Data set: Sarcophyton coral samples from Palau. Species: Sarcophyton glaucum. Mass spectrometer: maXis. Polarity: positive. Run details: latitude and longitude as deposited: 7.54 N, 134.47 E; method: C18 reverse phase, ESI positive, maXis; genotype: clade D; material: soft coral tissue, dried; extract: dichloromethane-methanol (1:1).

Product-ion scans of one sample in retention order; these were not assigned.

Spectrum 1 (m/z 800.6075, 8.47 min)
strong (>30%): 184.052 800.608
medium (5-30%): 104.076 132.074 185.055 797.628
weak (<5%): 86.063 797.531 798.637

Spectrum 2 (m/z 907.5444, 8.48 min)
strong (>30%): 907.545
medium (5-30%): 659.362
weak (<5%): 104.077 184.051 313.259 314.268 339.185 497.303 651.300 652.298 653.298 660.363 698.425 699.436 745.489 746.488 767.472 851.552 905.607

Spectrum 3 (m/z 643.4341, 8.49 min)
strong (>30%): 641.418 643.434
medium (5-30%): 260.222 262.237 264.253 280.248 325.202 341.198 355.179 355.215 356.186 357.192 498.464 500.475 502.495 516.474 517.479 518.490 520.506 522.520
weak (<5%): 334.300 499.465

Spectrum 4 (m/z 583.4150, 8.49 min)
strong (>30%): 105.039 107.055 119.057 121.073 131.058 133.074 135.090 145.075 147.091 157.076 159.092 161.108 171.093 173.109 183.095 185.111 197.111 199.127 209.114 221.114 307.214 333.231

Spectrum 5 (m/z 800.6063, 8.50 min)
strong (>30%): 184.052 800.608
medium (5-30%): 104.076 132.075 185.054 797.625
weak (<5%): 124.972 186.058 307.216 333.233 797.520 798.521 798.634

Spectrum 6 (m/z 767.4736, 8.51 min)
strong (>30%): 184.052 767.473
medium (5-30%): 491.258 517.274
weak (<5%): 124.971 161.109 185.055 307.214 333.233 492.263 518.279 765.510

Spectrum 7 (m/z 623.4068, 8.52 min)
strong (>30%): 309.207 337.167 540.003
medium (5-30%): 310.211 338.172 355.179 393.964 413.972 455.983 475.987 477.985 558.013 623.406
weak (<5%): 311.212 331.943 339.181 351.949 355.062 356.181 415.969 457.979 541.010

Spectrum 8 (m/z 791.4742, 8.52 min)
strong (>30%): 791.474
medium (5-30%): 184.052 515.260 517.274
weak (<5%): 104.077 124.972 146.955 159.092 161.108 185.055 243.065 333.232 338.334 493.276 516.262 518.279 519.278 629.411 731.508 733.520 788.582 789.514

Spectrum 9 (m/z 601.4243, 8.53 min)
strong (>30%): 95.052 107.055 119.057 121.073 123.090 135.090 145.075 147.092 157.078 159.091 171.094 183.097 187.128 197.112 199.128 201.145 223.129 339.184 555.415 583.416 599.426 601.429

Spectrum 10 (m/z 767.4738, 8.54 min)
strong (>30%): 184.052 767.474
medium (5-30%): 491.258 517.275
weak (<5%): 161.107 185.055 333.230 492.261 518.278

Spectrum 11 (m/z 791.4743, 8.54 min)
strong (>30%): 184.052 791.473
medium (5-30%): 515.259 516.266 517.274
weak (<5%): 91.006 104.076 128.115 146.958 161.110 163.124 185.056 243.067 313.259 333.234 338.335 518.274 731.493 733.520 788.567 789.517 789.588

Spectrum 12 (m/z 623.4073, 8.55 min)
strong (>30%): 309.207 540.004
medium (5-30%): 310.211 337.166 338.171 393.963 455.984 475.991 477.985 558.015 623.407
weak (<5%): 289.933 311.212 331.943 339.184 351.951 355.178 413.969 415.966 457.979 541.007

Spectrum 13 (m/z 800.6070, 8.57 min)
strong (>30%): 184.052 800.607
medium (5-30%): 104.076 132.074 185.056 797.630
weak (<5%): 124.971 186.055 797.522 798.633

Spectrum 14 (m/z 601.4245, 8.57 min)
strong (>30%): 93.037 105.040 107.054 121.073 133.074 135.090 145.076 147.092 149.107 157.077 159.093 161.109 171.094 173.110 175.126 185.111 187.127 211.129 213.145 555.419 583.414 601.419

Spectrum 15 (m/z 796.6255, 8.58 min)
strong (>30%): 184.052
medium (5-30%): 104.076 185.056 796.625
weak (<5%): 793.547

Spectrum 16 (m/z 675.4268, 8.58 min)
strong (>30%): 327.183 339.184 340.189 341.199 342.203 343.180 355.178 356.183 357.195 371.176 672.433 673.420 675.427
medium (5-30%): 311.183 323.188 343.214 372.179 373.190 375.241 530.522 547.527 548.534

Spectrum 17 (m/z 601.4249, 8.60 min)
strong (>30%): 105.040 107.055 109.070 119.056 121.073 133.075 135.090 145.076 147.091 149.107 157.078 159.093 161.109 171.094 173.110 175.126 197.113 199.129 339.222 555.421 583.415 601.424

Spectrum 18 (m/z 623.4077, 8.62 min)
strong (>30%): 309.207 540.003
medium (5-30%): 310.211 331.945 337.167 338.172 355.178 393.963 413.970 415.964 455.981 475.990 477.985 558.016 623.409
weak (<5%): 289.930 290.917 325.203 339.179 351.949 457.979 541.010

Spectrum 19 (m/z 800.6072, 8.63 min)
strong (>30%): 184.052 800.606
medium (5-30%): 104.076 132.075 185.055 797.630
weak (<5%): 124.971 186.057 798.638

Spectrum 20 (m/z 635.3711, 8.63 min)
strong (>30%): 321.172
medium (5-30%): 322.175 337.167 339.182
weak (<5%): 323.178 338.171 355.179 635.374

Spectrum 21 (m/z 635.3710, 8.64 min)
strong (>30%): 321.172
medium (5-30%): 322.175 337.167 339.182
weak (<5%): 323.177 338.171 340.186 355.178 635.374

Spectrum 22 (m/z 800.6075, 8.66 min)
strong (>30%): 184.052 800.607
medium (5-30%): 104.075 132.074 185.055
weak (<5%): 124.971 309.233 797.622 798.632

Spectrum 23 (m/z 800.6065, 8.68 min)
strong (>30%): 184.052 800.608
medium (5-30%): 104.076 132.075 185.055
weak (<5%): 124.971 178.085 309.233 797.497 797.623 798.637

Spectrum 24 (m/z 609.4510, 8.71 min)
strong (>30%): 161.108 333.230 355.179 609.445
medium (5-30%): 105.039 119.057 121.072 131.058 133.073 135.090 145.075 147.091 149.108 159.093 173.110 175.126 185.111 201.141 241.177 259.191 334.237 607.400

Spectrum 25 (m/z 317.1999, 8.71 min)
strong (>30%): 91.021 93.037 105.039 107.054 119.056 121.073 131.058 133.074 135.090 143.059 145.075 147.090 149.070 157.078 159.092 161.072 169.080 171.096 173.110 175.089 189.108
medium (5-30%): 183.097

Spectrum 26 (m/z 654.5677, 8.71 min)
strong (>30%): 654.567
medium (5-30%): 84.994 339.184 339.244 341.200 353.198 355.178 356.213
weak (<5%): 183.094 237.203 257.230 323.182 338.175 353.164 354.207 355.214 357.205 371.173 398.321 534.485 651.424 652.541

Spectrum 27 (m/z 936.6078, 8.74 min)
strong (>30%): 936.608
weak (<5%): 184.049 199.127 229.141 300.198 317.194 321.305 337.167 339.178 347.214 481.243 518.492 587.228 647.392 767.475 793.486 794.488 879.590 933.655 933.795 934.643 934.677

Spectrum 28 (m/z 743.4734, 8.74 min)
strong (>30%): 184.052 743.474
medium (5-30%): 491.258 493.273
weak (<5%): 95.054 135.090 159.094 185.055 309.231 313.262 336.315 355.178 355.216 489.243 492.261 494.274 495.289 496.292 561.453 740.560 741.471 741.508

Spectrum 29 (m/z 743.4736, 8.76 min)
strong (>30%): 184.052 743.474
medium (5-30%): 336.316 355.214 491.259 493.273
weak (<5%): 124.973 185.053 309.232 313.262 337.318 355.179 428.366 460.341 489.238 492.265 494.274 495.291 740.483 741.471 741.504 741.569

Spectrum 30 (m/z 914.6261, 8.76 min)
strong (>30%): 257.211 258.215 274.238 275.224 280.250 376.313 394.323 493.277 510.389 554.489 555.495 572.501 573.508 734.557 910.715 911.566 911.722 912.729
medium (5-30%): 184.052 281.253 556.505 910.564

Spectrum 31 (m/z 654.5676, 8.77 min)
strong (>30%): 654.567
medium (5-30%): 84.994 339.182 339.242 341.198 355.179 470.238 640.375 641.376
weak (<5%): 144.076 237.203 239.221 323.186 340.246 355.213 356.185 356.211 357.195 371.176 371.208 398.316 652.547

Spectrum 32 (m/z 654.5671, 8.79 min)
strong (>30%): 654.567
medium (5-30%): 84.994 339.182 339.243 341.200 355.179 470.240 471.240 485.264 640.374 641.382
weak (<5%): 237.206 297.177 333.195 340.244 353.162 356.191 356.213 371.175 398.317 639.424 642.380

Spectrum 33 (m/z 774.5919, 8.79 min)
strong (>30%): 184.052 774.591
medium (5-30%): 104.076 132.074 185.055 338.332 772.626
weak (<5%): 462.358 771.615

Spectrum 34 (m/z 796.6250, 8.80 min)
strong (>30%): 184.052
medium (5-30%): 104.076 185.055 793.491 796.625
weak (<5%): 132.074 463.208 794.494

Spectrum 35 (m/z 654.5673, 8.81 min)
strong (>30%): 640.375 654.568
medium (5-30%): 84.994 339.184 339.243 341.199 355.181 356.213 371.176 470.239 471.244 641.379
weak (<5%): 109.071 144.077 149.069 237.205 269.165 353.164 353.199 357.195 371.212 485.260

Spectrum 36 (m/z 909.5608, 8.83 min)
strong (>30%): 909.559
medium (5-30%): 659.364
weak (<5%): 313.261 314.265 653.316 654.318 660.370 661.366 747.504 748.509

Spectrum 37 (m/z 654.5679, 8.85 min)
strong (>30%): 654.567
medium (5-30%): 84.994 339.183 339.243 341.201 355.180 470.240 640.374 641.382
weak (<5%): 119.058 144.076 188.023 237.205 323.187 353.165 353.198 356.187 357.196 371.175 401.220 471.242 485.262

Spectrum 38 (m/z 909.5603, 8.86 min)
strong (>30%): 909.559
medium (5-30%): 467.347 659.360
weak (<5%): 104.075 132.074 184.052 259.150 321.194 339.181 359.173 423.218 465.345 468.350 653.312 660.369 851.556 852.569 906.708 906.772 907.529 907.608 907.780

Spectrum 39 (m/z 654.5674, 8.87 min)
strong (>30%): 654.568
medium (5-30%): 84.994 339.184 339.243 353.200 355.178 470.240 640.373
weak (<5%): 95.052 121.071 145.077 239.223 257.233 340.244 341.198 353.164 354.202 356.185 357.195 371.173 398.323 641.384

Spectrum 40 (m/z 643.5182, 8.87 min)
strong (>30%): 262.238 500.480 501.482 518.491 519.494
medium (5-30%): 263.242 264.253 280.250 281.255 339.183 341.198 502.491 520.500 641.419
weak (<5%): 95.053 256.249 325.202 334.301 355.178 357.193 625.509 643.515

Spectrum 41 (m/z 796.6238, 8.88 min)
strong (>30%): 184.052
medium (5-30%): 104.076 185.056 333.233 796.622
weak (<5%): 124.971 132.074 355.214

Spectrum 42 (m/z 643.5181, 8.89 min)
strong (>30%): 262.238 500.479 501.483 518.490 519.493
medium (5-30%): 263.241 280.250 502.487 520.499 641.419
weak (<5%): 95.053 109.071 119.056 126.003 133.074 245.210 256.248 264.249 281.254 334.299 341.198 625.508

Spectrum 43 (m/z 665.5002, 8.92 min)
strong (>30%): 147.988 329.103 357.099 389.126 540.474 541.476 558.484 559.489 665.500
medium (5-30%): 129.975 283.094 311.090 327.220 339.184 359.209 500.478 538.519 542.481 560.491 663.461
weak (<5%): 300.277 539.521

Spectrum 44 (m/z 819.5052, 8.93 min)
strong (>30%): 184.052 798.594 799.598 816.604 817.603 819.506
medium (5-30%): 104.075 128.115 132.075 379.275 383.363 517.276 543.288 687.479 759.529 760.551 763.515 800.595
weak (<5%): 624.567 688.477 764.517 815.609

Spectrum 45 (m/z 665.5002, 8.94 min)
strong (>30%): 147.988 540.473 541.476 558.484 559.488 665.499
medium (5-30%): 129.975 300.276 329.104 349.264 357.097 389.126 538.518 539.519 542.479 560.493 663.462
weak (<5%): 101.940 327.219 339.182 518.489 662.455

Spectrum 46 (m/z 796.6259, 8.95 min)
strong (>30%): 184.052
medium (5-30%): 104.076 185.056 794.559 796.623
weak (<5%): 132.075

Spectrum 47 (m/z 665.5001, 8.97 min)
strong (>30%): 147.988 540.473 541.476 558.484 559.489 665.499
medium (5-30%): 129.976 349.262 538.517 542.484 560.489 663.457
weak (<5%): 101.940 149.072 159.094 161.073 175.089 300.276 327.219 359.205 500.479 539.523

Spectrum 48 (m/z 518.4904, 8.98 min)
strong (>30%): 280.247 500.479 501.483 518.489
medium (5-30%): 69.032 97.034 121.073 133.074 161.109 256.250 262.238 281.255 334.299 502.494 516.441
weak (<5%): 83.052 93.036 95.052 97.070 105.038 245.211 516.369

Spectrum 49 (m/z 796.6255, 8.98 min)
strong (>30%): 184.052
medium (5-30%): 104.076 185.056 794.561 796.621
weak (<5%): 132.075

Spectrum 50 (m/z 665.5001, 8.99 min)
strong (>30%): 147.988 540.473 541.476 558.485 559.487 665.499
medium (5-30%): 129.976 327.221 349.262 538.519 539.518 542.478 560.493 663.470
weak (<5%): 84.994 101.939 148.989 159.093 175.090 339.181 359.207 663.439

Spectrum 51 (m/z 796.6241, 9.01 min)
strong (>30%): 184.052
medium (5-30%): 104.076 794.561 796.620
weak (<5%): 132.074 185.055

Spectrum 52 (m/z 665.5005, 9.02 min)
strong (>30%): 147.988 540.474 541.475 558.485 559.488 665.500
medium (5-30%): 129.976 327.218 359.211 538.516 542.477 560.496 663.458
weak (<5%): 101.939 175.087 300.276 328.221 349.265 500.476 518.493 539.521 662.460

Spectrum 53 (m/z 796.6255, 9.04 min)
strong (>30%): 184.052
medium (5-30%): 104.076 132.074 185.055 794.562 796.621
weak (<5%): 86.063

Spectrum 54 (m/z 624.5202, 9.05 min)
strong (>30%): 622.029
medium (5-30%): 477.986 540.004 624.520
weak (<5%): 165.140 207.155 262.238 324.194 393.964 413.971 415.966 455.984 475.990 541.007 558.013

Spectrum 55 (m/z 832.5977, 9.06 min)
strong (>30%): 665.495 746.523 747.529 786.553 832.596
medium (5-30%): 104.076 132.074 184.053 472.361 544.384 624.449 625.456 664.478 666.495 705.519 706.493 707.489 748.527 787.558 814.589 815.598 829.650

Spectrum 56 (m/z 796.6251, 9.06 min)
strong (>30%): 184.052
medium (5-30%): 104.076 185.055 794.561 796.622
weak (<5%): 124.972 132.075

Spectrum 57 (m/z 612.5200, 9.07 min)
strong (>30%): 612.520
medium (5-30%): 84.994 177.142 195.154 297.193 610.505
weak (<5%): 95.052 97.069 107.055 109.071 121.073 144.077 239.220 257.233 275.244 295.178 298.199 323.186 355.180 356.270 609.416 610.426

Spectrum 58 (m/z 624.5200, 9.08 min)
strong (>30%): 622.029 624.519
medium (5-30%): 477.986 540.003
weak (<5%): 84.994 165.140 189.142 207.156 393.963 415.966 455.982 475.990 558.015

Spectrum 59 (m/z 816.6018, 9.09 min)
strong (>30%): 184.052 816.602
medium (5-30%): 104.076 132.076 759.525 798.591 799.599 800.602 814.618
weak (<5%): 178.086 185.053 361.262 472.355 635.536 636.536 745.494 746.487 757.461 760.532 763.523 813.552 813.627

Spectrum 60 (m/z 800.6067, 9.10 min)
strong (>30%): 184.052 800.607
medium (5-30%): 104.076 132.075
weak (<5%): 105.078 178.084 185.056 472.358 797.514 797.628 798.528 798.634

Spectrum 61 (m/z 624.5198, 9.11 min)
strong (>30%): 622.029 624.519
medium (5-30%): 165.141 207.155 540.003
weak (<5%): 84.994 109.071 144.076 189.144 309.195 393.965 415.966 455.982 475.989 477.985 558.015

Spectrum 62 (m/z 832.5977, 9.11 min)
strong (>30%): 104.076 132.075 706.493 746.525 747.528 832.597
medium (5-30%): 184.051 276.131 309.232 348.156 472.355 544.382 624.448 625.459 664.478 665.496 707.494 748.529 786.551 814.589 815.588 830.573

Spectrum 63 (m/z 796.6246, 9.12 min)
strong (>30%): 184.052
medium (5-30%): 104.076 132.075 185.055 794.561 796.624
